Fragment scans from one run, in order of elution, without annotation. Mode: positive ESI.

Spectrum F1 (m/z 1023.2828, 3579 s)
562.6254 37
563.6863 21
819.7831 21
863.3940 22
958.1891 29
963.0457 21
963.7429 40
979.8177 24
1004.8420 37
1005.7841 100

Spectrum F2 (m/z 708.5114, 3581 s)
184.0732 14
439.2036 5
495.2658 72
551.3279 100
607.3907 57
663.4529 12

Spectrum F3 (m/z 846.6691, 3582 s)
146.9819 6
164.0071 5
184.0732 100
640.2872 7
705.5781 12

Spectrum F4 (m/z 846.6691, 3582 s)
184.0414 13
564.2874 12
640.4166 14
661.6656 100
705.6285 83
786.6875 20
787.6105 65
788.7327 20
803.6821 22
828.6450 34

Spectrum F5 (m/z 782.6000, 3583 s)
146.9820 15
184.0734 100
264.2690 24
389.3059 29
390.3093 59
391.3124 39
393.2965 11
599.5000 14
599.5561 14
723.5668 12

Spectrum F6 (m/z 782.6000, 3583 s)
390.3261 36
391.3338 26
392.3124 59
393.2964 81
394.2849 44
602.6165 38
641.6397 53
722.6149 56
723.5386 100
764.6227 30

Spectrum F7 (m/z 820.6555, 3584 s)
183.9671 69
635.6864 26
678.5839 12
679.6084 100
760.5629 31
761.6006 65
762.6204 81
776.2106 21
777.5641 66
802.6431 30

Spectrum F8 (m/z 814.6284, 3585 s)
184.0474 100
185.0287 16
186.0032 7
629.6185 45
673.6366 6
754.6517 13
755.6279 5
795.7239 6
796.8175 8

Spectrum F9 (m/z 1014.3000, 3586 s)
355.1418 42
429.1680 51
430.1766 35
431.1925 40
503.1399 51
504.1618 49
505.1473 39
964.7507 56
965.3861 100
979.2996 52

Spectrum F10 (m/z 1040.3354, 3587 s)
267.0174 12
281.0155 50
341.0079 26
355.0582 57
371.0642 29
429.1142 100
445.0389 37
503.1588 73
963.1835 57
977.2689 31

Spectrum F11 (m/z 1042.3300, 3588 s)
281.0550 37
355.1009 46
429.0981 100
430.1512 36
431.1671 34
503.1137 52
504.1828 37
505.0545 45
965.3314 59
979.2751 50

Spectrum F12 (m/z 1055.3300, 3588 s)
429.2878 76
472.2604 46
503.1955 53
576.7243 47
580.7399 59
645.5330 49
860.3683 49
1019.9486 100
1038.5803 61
1039.2968 55

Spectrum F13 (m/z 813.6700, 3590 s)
184.0055 100
184.9836 18
185.9858 6
628.5656 8
629.6562 5
753.5842 30
754.5546 18
794.7214 6
795.7173 15

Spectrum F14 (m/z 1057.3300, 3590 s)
434.3605 65
628.2025 60
671.8431 86
693.5194 65
717.9633 71
754.9581 77
887.7911 63
960.8710 54
1039.0505 73
1040.2036 100

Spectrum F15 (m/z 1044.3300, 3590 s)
283.1502 24
371.1113 25
429.2435 61
430.2102 42
431.1779 82
504.3515 25
505.2131 33
506.1146 26
967.3188 100
981.6123 50

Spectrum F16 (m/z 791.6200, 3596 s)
184.0733 100
185.0770 31
186.0777 21

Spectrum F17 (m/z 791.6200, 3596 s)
183.9820 100
184.9676 32
185.9605 24
649.5302 4
650.5173 13
747.5237 5
748.5314 14
791.6166 14

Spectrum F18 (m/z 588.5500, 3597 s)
250.2522 12
262.2526 100
280.2628 16

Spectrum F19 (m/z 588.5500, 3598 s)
262.1778 63
280.2738 7
313.2312 16
314.2147 42
315.1962 24
525.3901 9
553.6016 64
558.5677 12
570.5833 100
571.5023 44

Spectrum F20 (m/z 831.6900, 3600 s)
184.0184 100
385.2621 11
386.2490 12
446.3143 49
447.3372 46
690.6313 4
772.5969 7
813.7184 21

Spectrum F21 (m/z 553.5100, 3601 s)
123.0766 12
124.0780 6
125.0669 6
137.0801 11
151.0951 6
221.1788 9
222.1861 9
239.2245 100
240.2067 92
241.1404 11

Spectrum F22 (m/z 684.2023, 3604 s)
149.0450 31
221.0845 36
225.0431 31
239.0951 19
285.0100 23
299.0621 17
341.0184 62
355.0703 58
359.0290 100
429.0892 36

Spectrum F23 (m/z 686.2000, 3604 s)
149.0450 68
221.0844 54
225.0432 52
341.0181 58
343.0163 59
355.0700 39
357.0682 44
359.0290 94
360.0294 54
361.0265 100

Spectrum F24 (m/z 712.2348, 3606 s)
95.0865 4
172.8901 5
266.2841 100
294.3162 27
299.0614 7
427.4621 4
434.6871 4
539.7300 5
622.2617 4
673.9494 5

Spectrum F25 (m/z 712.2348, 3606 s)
266.1919 100
267.0562 13
294.3635 36
355.0501 10
429.1207 61
503.1017 20
593.1509 44
666.6129 11
667.4460 21
694.7693 11

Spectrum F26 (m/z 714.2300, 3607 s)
266.2408 99
311.1839 28
378.3569 26
430.1515 27
431.1946 48
595.2038 42
654.5415 52
695.8248 30
696.7905 100
697.5237 28

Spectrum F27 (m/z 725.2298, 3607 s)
120.9660 16
146.9817 100
164.0086 14
542.4918 18
568.3288 7
579.5365 26
600.5681 10
601.5134 16
601.5745 9
681.4796 9

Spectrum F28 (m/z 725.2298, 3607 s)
364.2596 38
365.2455 21
600.5776 20
601.5586 100
627.6388 12
666.5045 19
680.3967 12
681.5543 40
682.5187 19
707.6305 12

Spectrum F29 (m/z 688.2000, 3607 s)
149.0451 34
343.0157 56
357.0678 77
359.0604 35
360.0294 36
361.0261 100
362.0262 39
363.0240 43
431.0872 62
433.0850 52

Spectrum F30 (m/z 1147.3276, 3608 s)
355.1696 41
356.0374 12
371.2454 14
429.2216 27
431.0685 19
505.2266 11
733.8198 11
1112.0675 21
1112.8680 30
1113.5146 100

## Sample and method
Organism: Mus musculus
Mass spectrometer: LTQ Orbitrap Velos
Preparation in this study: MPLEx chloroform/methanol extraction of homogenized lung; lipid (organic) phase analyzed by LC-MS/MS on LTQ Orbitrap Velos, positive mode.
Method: lipidomics LC-MS/MS positive mode, LTQ Orbitrap Velos
Material: lung
Time: 4 days
Study: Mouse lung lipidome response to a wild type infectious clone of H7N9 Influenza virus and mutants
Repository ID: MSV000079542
